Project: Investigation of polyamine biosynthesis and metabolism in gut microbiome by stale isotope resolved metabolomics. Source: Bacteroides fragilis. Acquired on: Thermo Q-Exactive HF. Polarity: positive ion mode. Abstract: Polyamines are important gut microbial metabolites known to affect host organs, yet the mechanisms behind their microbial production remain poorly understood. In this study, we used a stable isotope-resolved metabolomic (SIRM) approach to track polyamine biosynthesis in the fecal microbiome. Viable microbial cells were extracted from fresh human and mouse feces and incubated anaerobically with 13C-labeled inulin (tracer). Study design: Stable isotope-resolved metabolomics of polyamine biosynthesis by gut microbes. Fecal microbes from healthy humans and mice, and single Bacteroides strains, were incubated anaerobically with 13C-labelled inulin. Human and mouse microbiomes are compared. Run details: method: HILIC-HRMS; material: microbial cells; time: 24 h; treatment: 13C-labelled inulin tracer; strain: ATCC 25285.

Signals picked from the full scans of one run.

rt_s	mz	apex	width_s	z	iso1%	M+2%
461	123.0442	1.4e6	17	1	10	-
461	143.0814	1.0e6	20	-	-	-
461	234.1083	5.6e5	21	-	-	-
461	137.0790	4.8e5	17	-	-	-
461	91.0547	4.4e5	17	-	-	-
461	107.0496	2.9e5	16	-	-	-
461	294.1810	2.7e5	13	-	-	-
462	284.0987	2.6e6	17	-	-	-
462	194.0446	8.9e5	17	1	14	-
462	149.0267	4.6e5	16	-	-	-
462	182.0887	4.3e5	20	-	-	-
462	182.0930	3.4e5	6	-	-	-
462	180.0688	2.9e5	16	-	-	-
462	183.0779	2.9e5	11	-	-	-
462	308.1588	2.8e5	5	-	-	-
462	501.5761	2.6e5	17	-	-	-
462	247.6577	2.4e5	22	-	-	-
463	317.2180	1.7e6	25	-	-	-
463	199.0825	1.6e6	19	-	-	-
463	59.0611	9.4e5	30	-	-	-
463	519.4151	6.6e5	16	-	-	-
463	385.2190	3.7e5	15	-	-	-
463	161.0920	2.5e5	16	-	-	-
463	183.0785	2.4e5	8	-	-	-
463	115.9987	3.7e5	4	-	-	-
463	230.0770	3.0e5	16	-	-	-
464	357.2128	5.2e5	34	-	-	-
464	162.1041	4.5e5	6	-	-	-
464	508.2259	2.5e5	12	-	-	-
465	74.0970	2.8e5	44	-	-	-
465	520.4187	2.7e5	18	-	-	-
465	162.1226	2.7e5	14	-	-	-
466	182.2209	3.9e5	8	-	-	-
466	419.2315	2.5e5	12	2	34	-
467	104.0709	2.1e6	9	-	-	-
467	307.6573	6.5e5	16	-	-	-
467	162.1187	4.5e5	10	-	-	-
467	162.2299	4.5e5	5	-	-	-
467	116.0008	3.3e5	7	-	-	-
467	161.9966	2.5e5	3	-	-	-
467	190.0902	2.6e5	23	-	-	-
468	237.6369	2.7e5	17	-	-	-
468	148.0967	2.6e6	17	-	-	-
468	172.1205	5.8e5	17	2	21	-
468	318.2216	3.7e5	16	-	-	-
468	216.6262	2.7e5	21	-	-	-
468	388.2551	2.7e5	37	-	-	-
469	340.3478	5.6e5	57	-	-	-
469	159.1127	4.5e5	17	-	-	-
469	161.1365	3.5e5	12	-	-	-
469	339.1394	3.0e5	21	-	-	-
470	190.1072	6.4e5	63	1	18	-
470	101.0794	5.2e5	91	-	-	-
470	116.0662	5.0e5	9	-	-	-
470	163.1094	3.9e5	13	-	-	-
470	343.2336	3.7e5	21	-	-	-
470	149.0233	3.0e5	50	-	-	-
470	553.2905	2.6e5	16	2	50	-
470	145.0971	1.3e6	16	1	10	-
470	261.1555	5.9e5	20	-	-	-
470	162.1203	5.3e5	16	-	-	-
470	193.0642	5.2e5	14	-	-	-
470	202.1800	4.6e5	21	-	-	-
470	199.1315	3.8e5	21	-	-	-
470	366.3728	3.6e5	52	-	-	-
470	257.1424	2.9e5	19	-	-	-
470	192.5975	2.4e5	11	-	-	-
471	213.0982	2.6e6	24	-	-	-
471	249.1449	9.9e5	23	-	-	-
471	277.6557	8.1e5	19	2	20	-
471	114.0916	7.6e5	38	-	-	-
471	60.0563	3.3e5	40	-	-	-
471	384.1874	3.1e5	20	-	-	-
472	104.0710	2.6e6	5	-	-	-
473	347.2285	9.1e5	24	1	19	-
473	147.1208	3.8e5	20	-	-	-
473	189.0869	3.1e6	24	-	-	-
473	282.1181	2.7e6	25	-	-	-
473	134.0812	2.6e6	27	1	7	-
473	288.2028	1.6e6	19	-	-	-
473	147.0222	1.3e6	17	-	-	-
473	214.1184	1.1e6	17	-	-	-
473	336.3257	7.0e5	74	-	-	-
473	245.1607	6.3e5	17	-	-	-
473	124.0870	6.1e5	19	-	-	-
473	264.1075	3.9e5	21	-	-	-
473	346.0544	2.6e5	17	-	-	-
474	419.2139	4.3e5	17	-	-	-
474	391.2837	3.0e5	84	-	-	-
475	162.1060	3.0e5	5	-	-	-
475	513.7272	2.8e5	8	-	-	-
475	124.0394	7.9e5	15	-	-	-
475	370.1717	2.9e5	22	-	-	-
477	342.1768	1.3e6	20	2	37	-
477	239.1387	5.5e5	74	1	14	-
477	384.4026	3.2e5	54	-	-	-
477	427.7315	4.4e5	14	-	-	-
477	587.2656	3.7e5	17	-	-	-
477	283.1215	3.5e5	18	-	-	-
478	249.6467	2.5e5	22	-	-	-
